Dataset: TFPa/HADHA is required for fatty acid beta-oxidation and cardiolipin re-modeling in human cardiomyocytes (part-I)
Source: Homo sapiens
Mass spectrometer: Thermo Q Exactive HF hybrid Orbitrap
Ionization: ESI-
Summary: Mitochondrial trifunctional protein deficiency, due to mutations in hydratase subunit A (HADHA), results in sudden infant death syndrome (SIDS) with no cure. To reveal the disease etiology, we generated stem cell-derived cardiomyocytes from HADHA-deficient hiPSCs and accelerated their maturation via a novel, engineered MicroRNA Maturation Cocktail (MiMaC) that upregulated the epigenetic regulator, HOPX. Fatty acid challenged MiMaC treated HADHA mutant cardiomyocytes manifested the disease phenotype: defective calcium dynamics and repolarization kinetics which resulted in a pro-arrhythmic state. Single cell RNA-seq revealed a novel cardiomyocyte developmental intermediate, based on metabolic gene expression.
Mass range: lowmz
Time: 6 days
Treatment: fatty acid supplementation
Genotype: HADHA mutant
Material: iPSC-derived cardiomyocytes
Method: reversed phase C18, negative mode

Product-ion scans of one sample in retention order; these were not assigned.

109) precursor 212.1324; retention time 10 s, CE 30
Peak: 148.1122 / 100; Peak: 146.0965 / 48; Peak: 92.0493 / 31; Peak: 141.0005 / 30; Peak: 136.0426 / 25; Peak: 156.0115 / 22.

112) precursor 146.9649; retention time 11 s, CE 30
Peak: 142.2997 / 100.

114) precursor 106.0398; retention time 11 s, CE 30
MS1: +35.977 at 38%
Peak: 106.0399 / 100; Peak: 72.8917 / 3; Peak: 73.0169 / 2; Peak: 72.0162 / 2.

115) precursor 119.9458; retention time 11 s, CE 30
Peak: 99.9245 / 100.

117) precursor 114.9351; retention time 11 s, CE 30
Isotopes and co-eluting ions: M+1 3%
Peak: 114.9350 / 100; Peak: 97.9300 / 3; Peak: 109.8505 / 1.

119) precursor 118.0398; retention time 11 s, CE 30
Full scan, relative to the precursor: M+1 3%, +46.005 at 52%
Peak: 118.0397 / 100; Peak: 100.9246 / 85; Peak: 91.0288 / 65; Peak: 74.9112 / 10.

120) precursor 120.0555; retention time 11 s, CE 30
Peak: 120.0556 / 100; Peak: 79.0285 / 7; Peak: 84.1065 / 7.

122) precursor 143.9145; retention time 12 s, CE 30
Peak: 99.9246 / 100; Peak: 143.9145 / 10.

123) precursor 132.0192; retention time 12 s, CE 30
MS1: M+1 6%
Peak: 77.0132 / 100; Peak: 91.0289 / 33; Peak: 113.8729 / 21.

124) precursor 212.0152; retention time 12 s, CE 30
Peak: 148.1121 / 100; Peak: 146.0965 / 52; Peak: 92.0493 / 30; Peak: 141.0005 / 28; Peak: 136.0427 / 23; Peak: 156.0114 / 21; Peak: 212.0140 / 7; Peak: 134.0269 / 5.

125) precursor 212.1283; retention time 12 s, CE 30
Peak: 148.1122 / 100; Peak: 146.0965 / 46; Peak: 141.0003 / 30; Peak: 92.0494 / 26; Peak: 136.0426 / 22; Peak: 156.0117 / 20; Peak: 134.0269 / 6.

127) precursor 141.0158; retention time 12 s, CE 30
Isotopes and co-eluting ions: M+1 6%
Peak: 141.0198 / 100; Peak: 114.0084 / 17; Peak: 80.3614 / 16; Peak: 110.2755 / 16; Peak: 75.8588 / 15.

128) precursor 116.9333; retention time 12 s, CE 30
Peak: 99.9246 / 100; Peak: 90.0081 / 7.

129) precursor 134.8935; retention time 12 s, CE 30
Peak: 134.8936 / 100; Peak: 134.8643 / 41.

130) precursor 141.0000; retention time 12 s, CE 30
Peak: 114.0085 / 100; Peak: 72.4798 / 69.

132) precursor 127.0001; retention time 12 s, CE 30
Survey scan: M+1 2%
Peak: 120.0164 / 100; Peak: 70.0255 / 94; Peak: 88.0953 / 89.

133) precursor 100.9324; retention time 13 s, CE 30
Peak: 100.9323 / 100; Peak: 90.1401 / 6; Peak: 88.4860 / 6.

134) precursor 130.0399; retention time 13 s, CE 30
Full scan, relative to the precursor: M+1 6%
Peak: 130.0398 / 100; Peak: 89.0131 / 17; Peak: 98.4755 / 11.

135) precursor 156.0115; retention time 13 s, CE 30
Peak: 156.0115 / 100; Peak: 92.0493 / 42; Peak: 129.0448 / 5; Peak: 79.9799 / 2.

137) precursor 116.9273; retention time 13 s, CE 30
Peak: 116.9267 / 100; Peak: 99.9246 / 24; Peak: 90.0081 / 2.

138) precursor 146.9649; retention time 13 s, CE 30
Peak: 146.9669 / 100; Peak: 77.6411 / 97; Peak: 77.4833 / 96.

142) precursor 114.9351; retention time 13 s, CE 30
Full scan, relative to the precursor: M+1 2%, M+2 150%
Peak: 114.9350 / 100; Peak: 97.9301 / 1; Peak: 107.1126 / 1.

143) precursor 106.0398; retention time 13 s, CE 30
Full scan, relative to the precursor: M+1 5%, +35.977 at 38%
Peak: 106.0400 / 100; Peak: 94.7080 / 2; Peak: 79.0287 / 2.

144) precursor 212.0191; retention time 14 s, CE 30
Peak: 148.1121 / 100; Peak: 146.0965 / 44; Peak: 92.0493 / 29; Peak: 141.0005 / 26; Peak: 136.0428 / 21; Peak: 156.0116 / 19.

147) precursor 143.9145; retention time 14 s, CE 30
Peak: 99.9246 / 100; Peak: 143.9146 / 12.

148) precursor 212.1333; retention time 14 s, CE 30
Peak: 148.1121 / 100; Peak: 146.0964 / 44; Peak: 141.0005 / 31; Peak: 92.0493 / 27; Peak: 136.0426 / 20; Peak: 156.0115 / 18.

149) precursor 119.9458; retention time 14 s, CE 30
Peak: 102.1257 / 100.

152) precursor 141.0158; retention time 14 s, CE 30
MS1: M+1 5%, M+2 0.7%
Peak: 114.0091 / 100; Peak: 84.0277 / 81; Peak: 84.9396 / 76.

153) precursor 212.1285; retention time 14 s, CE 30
Peak: 148.1121 / 100; Peak: 146.0965 / 47; Peak: 141.0005 / 28; Peak: 92.0492 / 24; Peak: 136.0428 / 21; Peak: 156.0114 / 20.

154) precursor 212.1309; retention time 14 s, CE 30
Peak: 148.1121 / 100; Peak: 146.0964 / 45; Peak: 141.0005 / 33; Peak: 92.0493 / 27; Peak: 156.0114 / 21; Peak: 136.0428 / 18.

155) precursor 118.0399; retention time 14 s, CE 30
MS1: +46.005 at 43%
Peak: 118.0399 / 100; Peak: 100.9244 / 54; Peak: 91.0289 / 45.

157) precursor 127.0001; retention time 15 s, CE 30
Peak: 85.3832 / 100.

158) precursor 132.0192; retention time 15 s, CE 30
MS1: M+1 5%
Peak: 77.0133 / 100; Peak: 91.0290 / 43; Peak: 75.9266 / 23.

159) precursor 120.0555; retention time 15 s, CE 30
Peak: 120.0555 / 100; Peak: 95.1604 / 7.

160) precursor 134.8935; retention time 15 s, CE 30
Peak: 134.8936 / 100; Peak: 98.1451 / 2; Peak: 129.5078 / 2.

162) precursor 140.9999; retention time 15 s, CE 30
Peak: 118.6422 / 100; Peak: 114.0088 / 92; Peak: 78.7442 / 89.

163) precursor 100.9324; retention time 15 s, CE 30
Peak: 100.9325 / 100; Peak: 78.0733 / 5.

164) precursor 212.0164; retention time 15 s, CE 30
Peak: 148.1121 / 100; Peak: 146.0965 / 45; Peak: 92.0493 / 29; Peak: 141.0004 / 28; Peak: 136.0426 / 20; Peak: 156.0115 / 17; Peak: 134.0268 / 5.

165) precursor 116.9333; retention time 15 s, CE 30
Peak: 99.9246 / 100; Peak: 90.0082 / 9.

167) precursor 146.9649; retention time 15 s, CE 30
Peak: 132.7432 / 100; Peak: 110.6789 / 88.

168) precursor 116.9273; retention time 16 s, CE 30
Peak: 116.9268 / 100; Peak: 99.9246 / 23; Peak: 90.0081 / 1.

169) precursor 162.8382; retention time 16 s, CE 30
Peak: 162.8383 / 100; Peak: 130.9301 / 1.

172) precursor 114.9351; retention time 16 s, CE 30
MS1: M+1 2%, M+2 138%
Peak: 114.9350 / 100; Peak: 97.9303 / 2; Peak: 87.8772 / 1.

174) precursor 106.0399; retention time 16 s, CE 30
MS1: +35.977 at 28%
Peak: 106.0399 / 100; Peak: 86.6088 / 3; Peak: 72.5235 / 3.

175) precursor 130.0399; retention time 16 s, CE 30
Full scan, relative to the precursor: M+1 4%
Peak: 130.0399 / 100; Peak: 89.0132 / 17; Peak: 110.6202 / 14; Peak: 98.1046 / 12; Peak: 103.7845 / 12; Peak: 85.7583 / 11; Peak: 72.5368 / 11.

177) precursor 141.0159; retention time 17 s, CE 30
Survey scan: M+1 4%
Peak: 141.0198 / 100; Peak: 91.9285 / 19; Peak: 107.5030 / 18; Peak: 112.4703 / 17.

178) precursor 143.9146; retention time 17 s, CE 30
Peak: 99.9245 / 100; Peak: 143.9147 / 13.

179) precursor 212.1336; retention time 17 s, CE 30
Peak: 148.1122 / 100; Peak: 146.0964 / 48; Peak: 141.0004 / 29; Peak: 92.0493 / 27; Peak: 156.0116 / 21; Peak: 136.0425 / 20.

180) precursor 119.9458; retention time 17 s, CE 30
Peak: 95.9952 / 100; Peak: 79.8811 / 99; Peak: 84.0748 / 98.

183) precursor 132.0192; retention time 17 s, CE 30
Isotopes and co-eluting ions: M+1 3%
Peak: 77.0133 / 100; Peak: 91.0289 / 49; Peak: 132.0194 / 33; Peak: 96.0389 / 28.

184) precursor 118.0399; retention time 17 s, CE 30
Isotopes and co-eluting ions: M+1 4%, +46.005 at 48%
Peak: 118.0397 / 100; Peak: 91.0288 / 57; Peak: 100.9246 / 44; Peak: 93.9865 / 9.

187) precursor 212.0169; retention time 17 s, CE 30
Peak: 148.1122 / 100; Peak: 146.0966 / 44; Peak: 141.0005 / 33; Peak: 92.0493 / 27; Peak: 156.0115 / 22; Peak: 136.0427 / 20.

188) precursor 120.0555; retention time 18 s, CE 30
Peak: 120.0555 / 100; Peak: 110.8619 / 5; Peak: 102.0924 / 5.

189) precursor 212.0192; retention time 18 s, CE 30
Peak: 148.1122 / 100; Peak: 146.0965 / 44; Peak: 141.0005 / 30; Peak: 92.0493 / 27; Peak: 136.0427 / 25; Peak: 156.0114 / 19.

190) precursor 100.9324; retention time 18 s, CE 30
Peak: 100.9325 / 100; Peak: 99.9246 / 69; Peak: 100.9249 / 30; Peak: 100.9667 / 7.

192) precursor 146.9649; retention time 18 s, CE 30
Peak: 139.5473 / 100; Peak: 122.1642 / 88; Peak: 78.9606 / 83.

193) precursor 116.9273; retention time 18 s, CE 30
Peak: 116.9268 / 100; Peak: 99.9246 / 23; Peak: 90.0082 / 1.

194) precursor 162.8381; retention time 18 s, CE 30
Peak: 162.8382 / 100; Peak: 163.1119 / 56; Peak: 162.8923 / 9.

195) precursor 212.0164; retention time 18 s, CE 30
Peak: 148.1122 / 100; Peak: 146.0965 / 48; Peak: 92.0493 / 31; Peak: 141.0004 / 29; Peak: 136.0426 / 22; Peak: 156.0115 / 21.

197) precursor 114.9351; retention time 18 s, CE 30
Peak: 114.9350 / 100; Peak: 97.9301 / 1; Peak: 106.1341 / 1; Peak: 104.1238 / 1.
